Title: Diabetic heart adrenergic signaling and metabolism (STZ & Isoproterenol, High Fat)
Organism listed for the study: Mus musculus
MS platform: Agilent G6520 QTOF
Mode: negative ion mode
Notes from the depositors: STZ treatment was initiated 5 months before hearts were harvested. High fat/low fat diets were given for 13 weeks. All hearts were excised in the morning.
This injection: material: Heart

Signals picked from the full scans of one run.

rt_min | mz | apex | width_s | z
3.44 | 188.926 | 8.1e2 | 28 | -
3.46 | 176.887 | 1.2e3 | 34 | -
3.48 | 600.208 | 7.7e2 | 21 | -
3.48 | 369.222 | 7.3e2 | 45 | -
3.48 | 192.057 | 6.4e2 | 8 | -
3.49 | 327.012 | 9.6e2 | 19 | -
3.49 | 290.043 | 8.2e2 | 6 | -
3.51 | 347.069 | 8.1e2 | 19 | -
3.51 | 180.980 | 6.4e2 | 25 | -
3.53 | 262.991 | 1.0e3 | 43 | -
3.54 | 330.957 | 7.6e2 | 7 | -
3.56 | 227.186 | 8.4e2 | 12 | -
3.56 | 272.088 | 7.9e2 | 69 | -
3.58 | 984.953 | 1.1e3 | 31 | -
3.58 | 135.885 | 8.2e2 | 34 | -
3.59 | 120.026 | 7.0e2 | 11 | -
3.61 | 230.972 | 7.7e2 | 8 | -
3.61 | 329.075 | 7.1e2 | 20 | -
3.64 | 198.944 | 1.1e3 | 8 | -
3.64 | 202.042 | 9.2e2 | 156 | -
3.68 | 176.969 | 6.4e2 | 9 | -
3.73 | 174.943 | 8.9e2 | 19 | -
3.73 | 600.211 | 8.7e2 | 24 | -
3.73 | 487.253 | 7.2e2 | 22 | -
3.73 | 330.958 | 7.0e2 | 20 | -
3.74 | 339.015 | 6.7e2 | 9 | -
3.78 | 312.894 | 7.7e2 | 13 | -
3.78 | 984.965 | 6.6e2 | 13 | -
3.79 | 327.013 | 9.7e2 | 25 | -
3.84 | 984.957 | 8.8e2 | 53 | -
3.86 | 407.135 | 8.2e2 | 40 | -
3.91 | 367.222 | 1.1e3 | 11 | -
3.91 | 199.792 | 7.1e2 | 64 | -
3.92 | 230.972 | 6.8e2 | 65 | -
3.92 | 286.085 | 6.7e2 | 18 | -
3.96 | 234.987 | 7.7e2 | 22 | -
3.97 | 262.991 | 8.6e2 | 9 | -
3.97 | 130.983 | 8.1e2 | 50 | -
3.97 | 280.968 | 7.3e2 | 46 | -
3.97 | 339.014 | 6.5e2 | 17 | -
3.99 | 430.956 | 7.5e2 | 9 | -
4.01 | 272.868 | 1.0e3 | 15 | -
4.01 | 259.906 | 7.2e2 | 48 | -
4.02 | 444.112 | 1.0e3 | 65 | -
4.04 | 198.881 | 6.7e2 | 46 | -
4.07 | 345.073 | 1.2e3 | 26 | -
4.07 | 248.033 | 7.1e2 | 19 | -
4.07 | 430.950 | 6.9e2 | 26 | -
4.09 | 519.089 | 8.7e2 | 68 | -
4.09 | 241.203 | 8.1e2 | 27 | -
4.09 | 160.831 | 7.1e2 | 33 | -
4.09 | 326.015 | 6.4e2 | 38 | -
4.11 | 265.010 | 8.4e2 | 15 | -
4.11 | 269.233 | 8.2e2 | 26 | -
4.11 | 330.905 | 6.7e2 | 11 | -
4.12 | 212.069 | 8.7e2 | 54 | -
4.12 | 272.868 | 8.7e2 | 16 | -
4.12 | 380.956 | 7.6e2 | 68 | -
4.12 | 1121.987 | 6.9e2 | 8 | -
4.14 | 327.013 | 1.1e3 | 10 | -
4.14 | 519.085 | 8.3e2 | 12 | -
4.16 | 422.208 | 9.1e2 | 38 | -
4.16 | 261.042 | 8.1e2 | 58 | -
4.16 | 290.045 | 7.0e2 | 12 | -
4.17 | 291.083 | 6.9e2 | 9 | -
4.19 | 188.928 | 7.6e2 | 25 | -
4.21 | 173.945 | 8.0e2 | 43 | -
4.24 | 312.891 | 1.0e3 | 34 | -
4.24 | 316.863 | 9.1e2 | 68 | -
4.27 | 938.954 | 9.4e2 | 242 | -
4.27 | 192.056 | 8.9e2 | 28 | -
4.29 | 262.990 | 1.0e3 | 27 | -
4.31 | 198.943 | 8.7e2 | 15 | -
4.32 | 200.877 | 6.4e2 | 10 | -
4.34 | 330.904 | 8.0e2 | 18 | -
4.34 | 134.962 | 6.9e2 | 31 | -
4.36 | 291.080 | 7.4e2 | 13 | -
4.37 | 234.984 | 9.6e2 | 79 | -
4.37 | 196.891 | 8.7e2 | 89 | -
4.37 | 329.076 | 6.8e2 | 30 | -
4.39 | 327.008 | 8.6e2 | 12 | -
4.39 | 171.128 | 6.7e2 | 7 | -
4.44 | 286.086 | 7.2e2 | 39 | -
4.45 | 110.994 | 9.6e2 | 8 | -
4.49 | 329.270 | 1.1e3 | 87 | -
4.49 | 330.957 | 7.1e2 | 23 | -
4.49 | 233.911 | 6.7e2 | 15 | -
4.50 | 262.995 | 1.2e3 | 14 | -
4.52 | 195.896 | 8.7e2 | 11 | -
4.55 | 174.945 | 8.4e2 | 31 | -
4.57 | 1121.976 | 8.4e2 | 171 | -
4.59 | 444.112 | 1.0e3 | 30 | -
4.59 | 257.910 | 8.4e2 | 64 | -
4.59 | 98.945 | 7.5e2 | 25 | -
4.59 | 369.223 | 6.5e2 | 45 | -
4.60 | 209.056 | 9.4e2 | 39 | -
4.60 | 180.915 | 6.7e2 | 21 | -
4.62 | 327.009 | 1.1e3 | 6 | -
4.65 | 199.793 | 7.4e2 | 110 | -
4.70 | 339.018 | 7.3e2 | 21 | -
4.72 | 152.929 | 8.0e2 | 57 | -
4.72 | 937.965 | 7.9e2 | 170 | -
4.72 | 227.187 | 7.1e2 | 9 | -
4.72 | 261.043 | 6.4e2 | 16 | -
4.74 | 198.945 | 9.2e2 | 21 | -
4.75 | 327.013 | 1.0e3 | 34 | -
4.75 | 389.288 | 1.0e3 | 14 | 1
4.75 | 330.961 | 7.7e2 | 21 | -
4.75 | 380.958 | 7.3e2 | 15 | -
4.75 | 180.978 | 7.3e2 | 21 | -
4.75 | 198.881 | 7.1e2 | 16 | -
4.75 | 276.033 | 6.9e2 | 24 | -
4.77 | 265.014 | 1.0e3 | 65 | -
4.77 | 248.032 | 7.6e2 | 28 | -
4.79 | 272.868 | 9.6e2 | 39 | -
4.80 | 134.962 | 7.7e2 | 52 | -
4.80 | 330.905 | 7.5e2 | 13 | -
4.82 | 171.126 | 7.9e2 | 29 | -
4.84 | 265.133 | 8.8e2 | 74 | -
4.84 | 329.273 | 6.6e2 | 17 | -
4.87 | 176.885 | 1.0e3 | 8 | -
4.87 | 407.142 | 7.2e2 | 11 | -
4.87 | 318.131 | 7.0e2 | 73 | -
4.89 | 422.208 | 8.8e2 | 52 | -
4.89 | 233.910 | 8.0e2 | 28 | -
4.90 | 233.914 | 6.4e2 | 9 | -
4.92 | 234.988 | 9.8e2 | 25 | -
4.92 | 261.044 | 7.9e2 | 10 | -
4.92 | 347.070 | 7.2e2 | 17 | -
4.94 | 195.892 | 9.2e2 | 22 | -
4.94 | 288.893 | 8.8e2 | 116 | -
4.94 | 176.890 | 8.5e2 | 7 | -
4.94 | 330.900 | 6.9e2 | 9 | -
4.95 | 965.961 | 8.8e2 | 98 | -
4.95 | 230.902 | 7.9e2 | 43 | -
4.95 | 984.953 | 7.5e2 | 23 | -
4.97 | 209.058 | 6.9e2 | 10 | -
4.99 | 130.982 | 7.8e2 | 14 | -
5.00 | 195.894 | 1.1e3 | 13 | -
5.00 | 276.032 | 6.5e2 | 16 | -
5.02 | 198.941 | 1.1e3 | 14 | -
5.02 | 638.184 | 7.9e2 | 65 | -
5.02 | 280.969 | 7.6e2 | 69 | -
5.04 | 613.872 | 6.6e2 | 173 | -
5.05 | 312.894 | 7.7e2 | 27 | -
5.08 | 174.941 | 8.0e2 | 28 | -
5.12 | 265.016 | 9.3e2 | 12 | -
5.12 | 262.992 | 8.2e2 | 52 | -
5.12 | 261.043 | 7.4e2 | 19 | -
5.13 | 519.087 | 1.0e3 | 58 | -
5.13 | 336.877 | 9.1e2 | 16 | -
5.13 | 209.056 | 8.4e2 | 5 | -
5.15 | 330.904 | 7.4e2 | 75 | -
5.15 | 638.176 | 6.5e2 | 13 | -
5.17 | 465.121 | 1.1e3 | 14 | -
5.17 | 234.985 | 8.3e2 | 15 | -
5.17 | 173.947 | 8.3e2 | 116 | -
5.17 | 329.073 | 6.4e2 | 19 | -
5.20 | 176.971 | 1.0e3 | 173 | -
5.22 | 176.885 | 1.1e3 | 16 | -
5.22 | 272.868 | 1.0e3 | 58 | -
5.22 | 110.992 | 8.4e2 | 50 | -
5.22 | 227.185 | 7.9e2 | 6 | -
5.25 | 160.831 | 7.7e2 | 60 | -
5.25 | 286.090 | 7.1e2 | 10 | -
5.28 | 327.012 | 1.0e3 | 54 | -
5.30 | 407.136 | 8.4e2 | 26 | -
5.32 | 407.142 | 8.5e2 | 8 | -
5.32 | 1009.963 | 8.0e2 | 201 | -
5.33 | 209.057 | 8.2e2 | 15 | -
5.33 | 369.221 | 7.7e2 | 14 | -
5.35 | 195.892 | 7.0e2 | 14 | -
5.37 | 422.206 | 7.5e2 | 12 | -
5.37 | 339.017 | 7.0e2 | 35 | -
5.38 | 94.918 | 1.0e3 | 13 | -
5.38 | 965.962 | 8.3e2 | 19 | -
5.42 | 198.880 | 6.8e2 | 6 | -
5.42 | 380.957 | 6.8e2 | 32 | -
5.43 | 326.016 | 8.3e2 | 30 | -
5.45 | 196.892 | 1.0e3 | 23 | -
5.45 | 198.943 | 9.9e2 | 33 | -
5.45 | 329.077 | 7.4e2 | 14 | -
5.47 | 176.889 | 9.8e2 | 6 | -
5.47 | 1121.967 | 6.8e2 | 9 | -
5.48 | 192.057 | 7.6e2 | 80 | -
5.48 | 152.931 | 7.5e2 | 15 | -
5.48 | 316.866 | 6.9e2 | 21 | -
5.50 | 120.028 | 9.1e2 | 61 | -
5.52 | 265.012 | 9.8e2 | 56 | -
5.53 | 209.054 | 6.7e2 | 15 | -
5.58 | 227.188 | 7.3e2 | 61 | -
5.58 | 257.907 | 6.9e2 | 4 | -
5.60 | 711.910 | 1.1e3 | 31 | -
5.60 | 361.172 | 7.9e2 | 9 | -
5.60 | 261.042 | 7.6e2 | 45 | -
5.60 | 1121.982 | 7.5e2 | 6 | -
5.60 | 157.113 | 6.7e2 | 22 | -
5.62 | 345.075 | 1.1e3 | 20 | -
5.62 | 209.056 | 8.7e2 | 11 | -
5.63 | 157.111 | 6.5e2 | 27 | -
5.65 | 262.990 | 8.4e2 | 9 | -
5.68 | 422.211 | 7.0e2 | 21 | -
5.68 | 174.943 | 6.8e2 | 8 | -
5.68 | 329.080 | 6.5e2 | 12 | -
5.70 | 444.111 | 1.1e3 | 62 | -
5.70 | 174.048 | 1.0e3 | 79 | -
5.70 | 984.956 | 8.8e2 | 60 | -
5.70 | 291.083 | 8.7e2 | 46 | -
5.70 | 256.219 | 8.6e2 | 35 | -
5.71 | 248.032 | 7.6e2 | 20 | -
5.71 | 257.912 | 7.2e2 | 8 | -
5.71 | 829.249 | 6.4e2 | 58 | -
5.76 | 234.986 | 9.1e2 | 27 | -
5.76 | 329.071 | 6.7e2 | 14 | -
5.78 | 1121.975 | 9.2e2 | 138 | -
5.78 | 288.894 | 6.8e2 | 30 | -
5.81 | 230.904 | 8.4e2 | 19 | -
5.81 | 120.029 | 7.8e2 | 8 | -
5.85 | 329.270 | 1.0e3 | 53 | -
5.86 | 465.101 | 1.2e3 | 7 | -
5.86 | 407.140 | 7.3e2 | 22 | -
5.86 | 135.887 | 6.4e2 | 10 | -
5.86 | 430.959 | 6.4e2 | 15 | -
5.88 | 134.961 | 8.2e2 | 18 | -
5.91 | 1159.947 | 1.1e3 | 583 | -
5.91 | 345.068 | 1.0e3 | 7 | -
5.91 | 196.893 | 8.7e2 | 32 | -
5.91 | 110.993 | 7.7e2 | 24 | -
5.91 | 638.179 | 7.0e2 | 14 | -
5.93 | 290.045 | 8.1e2 | 28 | -
5.93 | 407.134 | 6.5e2 | 10 | -
5.96 | 272.087 | 8.4e2 | 68 | -
5.98 | 210.920 | 1.1e3 | 12 | -
5.98 | 135.885 | 1.0e3 | 76 | -
5.98 | 262.991 | 9.1e2 | 34 | -
5.98 | 329.273 | 9.0e2 | 8 | -
5.98 | 174.943 | 8.4e2 | 10 | -
6.00 | 195.894 | 9.4e2 | 51 | -
6.01 | 444.115 | 8.4e2 | 7 | -
6.01 | 230.903 | 7.2e2 | 10 | -
6.08 | 444.108 | 8.4e2 | 10 | -
6.08 | 330.957 | 6.5e2 | 31 | -
6.11 | 176.972 | 1.1e3 | 79 | -
6.13 | 329.269 | 8.6e2 | 35 | -
6.20 | 198.945 | 8.4e2 | 11 | -
6.20 | 134.961 | 7.4e2 | 19 | -
6.23 | 327.011 | 9.9e2 | 11 | -
6.23 | 195.892 | 8.6e2 | 17 | -
6.23 | 160.830 | 6.8e2 | 19 | -
6.30 | 188.928 | 9.3e2 | 184 | -
6.30 | 202.041 | 8.4e2 | 23 | -
6.30 | 316.864 | 7.5e2 | 51 | -
6.30 | 256.222 | 6.9e2 | 15 | -
6.30 | 280.969 | 6.5e2 | 34 | -
6.33 | 422.207 | 6.9e2 | 46 | -
6.35 | 290.046 | 7.7e2 | 18 | -
6.35 | 347.066 | 7.0e2 | 24 | -
6.36 | 465.112 | 1.2e3 | 22 | -
6.36 | 257.910 | 7.8e2 | 63 | -
6.36 | 198.881 | 7.0e2 | 24 | -
6.36 | 230.902 | 6.5e2 | 23 | -
6.39 | 265.014 | 9.5e2 | 37 | -
6.39 | 332.252 | 9.4e2 | 104 | -
6.39 | 330.956 | 6.6e2 | 10 | -
6.41 | 261.041 | 8.3e2 | 64 | -
6.43 | 330.901 | 6.7e2 | 5 | -
6.46 | 286.897 | 9.9e2 | 33 | -
6.46 | 169.823 | 6.4e2 | 87 | -
6.48 | 176.886 | 1.0e3 | 23 | -
6.48 | 234.983 | 9.0e2 | 22 | -
6.49 | 286.893 | 1.1e3 | 6 | -
6.51 | 312.891 | 8.9e2 | 99 | -
6.54 | 265.013 | 8.1e2 | 41 | -
6.56 | 212.069 | 6.7e2 | 39 | -
6.56 | 272.086 | 6.6e2 | 8 | -
6.59 | 210.918 | 1.1e3 | 41 | -
6.59 | 638.182 | 6.9e2 | 49 | 1
6.61 | 316.864 | 6.9e2 | 5 | -
6.63 | 230.973 | 7.5e2 | 19 | -
6.64 | 120.029 | 9.6e2 | 65 | -
6.64 | 234.987 | 8.9e2 | 14 | -
6.64 | 196.892 | 8.0e2 | 96 | -
6.66 | 1004.971 | 6.8e2 | 67 | -
6.68 | 275.088 | 1.2e3 | 10 | -
6.68 | 291.082 | 7.1e2 | 9 | -
6.68 | 466.105 | 6.5e2 | 14 | -
6.69 | 262.993 | 7.7e2 | 6 | -
6.71 | 174.049 | 1.0e3 | 23 | -
6.73 | 329.271 | 9.0e2 | 45 | -
6.74 | 291.087 | 7.2e2 | 7 | -
6.74 | 230.903 | 7.0e2 | 27 | -
6.76 | 196.895 | 6.6e2 | 9 | -
6.78 | 227.187 | 7.2e2 | 28 | -
6.79 | 193.045 | 9.1e2 | 9 | -
6.83 | 465.117 | 1.2e3 | 9 | -
6.83 | 272.088 | 1.1e3 | 15 | -
6.86 | 316.862 | 7.2e2 | 19 | -
6.89 | 327.013 | 9.6e2 | 63 | -
6.91 | 332.254 | 8.0e2 | 18 | -
6.91 | 212.069 | 6.8e2 | 72 | -
6.93 | 691.952 | 9.5e2 | 9 | -
6.93 | 257.909 | 6.5e2 | 10 | -
6.94 | 234.987 | 8.4e2 | 17 | -
6.94 | 638.177 | 7.1e2 | 14 | -
6.99 | 519.087 | 9.2e2 | 80 | -
6.99 | 332.251 | 8.4e2 | 8 | -
6.99 | 330.953 | 7.0e2 | 11 | -
7.01 | 262.992 | 8.7e2 | 16 | -
7.01 | 272.866 | 7.3e2 | 7 | -
7.02 | 345.072 | 1.1e3 | 17 | -
7.06 | 286.898 | 9.2e2 | 18 | -
7.06 | 202.043 | 8.5e2 | 19 | -
7.06 | 257.910 | 8.0e2 | 32 | -
7.06 | 291.081 | 6.7e2 | 10 | -
7.07 | 134.963 | 6.8e2 | 14 | -
7.12 | 174.047 | 8.1e2 | 7 | -
7.16 | 249.020 | 1.2e3 | 7 | -
7.17 | 202.042 | 8.3e2 | 55 | -
7.17 | 937.965 | 7.0e2 | 112 | -
7.21 | 327.011 | 9.9e2 | 18 | -
7.21 | 157.110 | 6.6e2 | 10 | -
7.26 | 173.946 | 7.4e2 | 66 | -
7.26 | 422.211 | 6.9e2 | 19 | -
7.27 | 174.050 | 8.6e2 | 17 | -
7.27 | 230.970 | 7.1e2 | 6 | -
7.29 | 329.270 | 9.7e2 | 57 | -
7.29 | 176.886 | 8.9e2 | 4 | -
7.29 | 257.914 | 6.8e2 | 10 | -
7.29 | 256.222 | 6.7e2 | 11 | -
7.31 | 193.043 | 1.2e3 | 28 | -
7.31 | 291.084 | 6.5e2 | 11 | -
7.31 | 329.074 | 6.4e2 | 17 | -
7.32 | 345.073 | 1.2e3 | 25 | -
7.32 | 209.056 | 8.0e2 | 56 | -
7.32 | 290.045 | 7.2e2 | 58 | -
7.37 | 407.135 | 8.6e2 | 15 | -
7.39 | 332.254 | 8.4e2 | 18 | -
7.41 | 369.222 | 6.6e2 | 20 | -
7.42 | 210.918 | 1.1e3 | 65 | -
7.42 | 519.086 | 8.6e2 | 24 | -
7.42 | 234.987 | 8.6e2 | 10 | -
7.44 | 174.942 | 7.0e2 | 20 | -
7.44 | 339.016 | 6.5e2 | 14 | -
7.46 | 198.943 | 1.1e3 | 108 | -
7.46 | 711.910 | 8.8e2 | 40 | -
7.46 | 265.133 | 7.7e2 | 91 | -
7.46 | 199.792 | 7.0e2 | 44 | -
7.47 | 230.973 | 6.7e2 | 41 | -
7.47 | 261.112 | 6.4e2 | 18 | -
7.49 | 195.894 | 9.8e2 | 119 | -
7.51 | 519.089 | 9.8e2 | 39 | 1
7.51 | 265.013 | 8.8e2 | 37 | -
7.51 | 330.902 | 8.5e2 | 44 | -
7.51 | 284.253 | 7.4e2 | 44 | -
7.52 | 444.112 | 1.1e3 | 56 | -
7.52 | 176.969 | 9.5e2 | 8 | -
7.54 | 984.955 | 8.8e2 | 104 | -
7.54 | 330.957 | 7.6e2 | 19 | -
7.56 | 198.881 | 7.6e2 | 35 | -
7.56 | 291.081 | 7.3e2 | 7 | -
7.56 | 188.929 | 7.2e2 | 10 | -
7.57 | 176.887 | 8.5e2 | 13 | -
7.59 | 316.864 | 7.5e2 | 25 | -
7.59 | 171.125 | 6.4e2 | 7 | -
7.62 | 288.892 | 7.0e2 | 9 | -
7.62 | 110.990 | 7.0e2 | 10 | -
7.64 | 286.896 | 1.2e3 | 24 | -
7.64 | 329.075 | 9.9e2 | 62 | -
7.64 | 407.139 | 7.7e2 | 36 | -
7.67 | 327.011 | 1.1e3 | 18 | -
7.67 | 257.910 | 7.0e2 | 48 | -
7.69 | 248.031 | 7.1e2 | 9 | -
7.70 | 291.080 | 8.5e2 | 22 | -
7.72 | 312.892 | 7.2e2 | 73 | -
7.72 | 155.936 | 6.5e2 | 33 | -
7.74 | 120.028 | 9.3e2 | 78 | -
7.74 | 332.250 | 7.2e2 | 16 | -
7.75 | 256.222 | 7.0e2 | 37 | -
7.80 | 110.992 | 9.1e2 | 102 | -
7.80 | 339.017 | 7.3e2 | 28 | -
7.84 | 711.910 | 1.0e3 | 96 | -
7.84 | 138.931 | 6.8e2 | 15 | -
7.84 | 369.222 | 6.6e2 | 11 | -
7.84 | 984.947 | 6.5e2 | 5 | -
7.85 | 465.115 | 1.2e3 | 40 | -
7.87 | 444.109 | 9.2e2 | 16 | -
7.90 | 991.913 | 8.9e2 | 61 | -
7.90 | 176.891 | 8.4e2 | 7 | -
7.90 | 209.054 | 7.8e2 | 28 | -
7.94 | 210.920 | 1.1e3 | 5 | -
7.94 | 984.958 | 8.6e2 | 84 | -
7.95 | 234.985 | 9.0e2 | 25 | -
7.95 | 272.089 | 6.7e2 | 14 | -
7.95 | 422.209 | 6.5e2 | 54 | -
7.99 | 380.955 | 7.3e2 | 29 | -
8.00 | 444.115 | 9.4e2 | 33 | -
8.02 | 262.992 | 8.5e2 | 11 | -
8.02 | 276.033 | 6.9e2 | 17 | -
8.07 | 1121.974 | 8.2e2 | 135 | -
8.07 | 272.085 | 6.7e2 | 6 | -
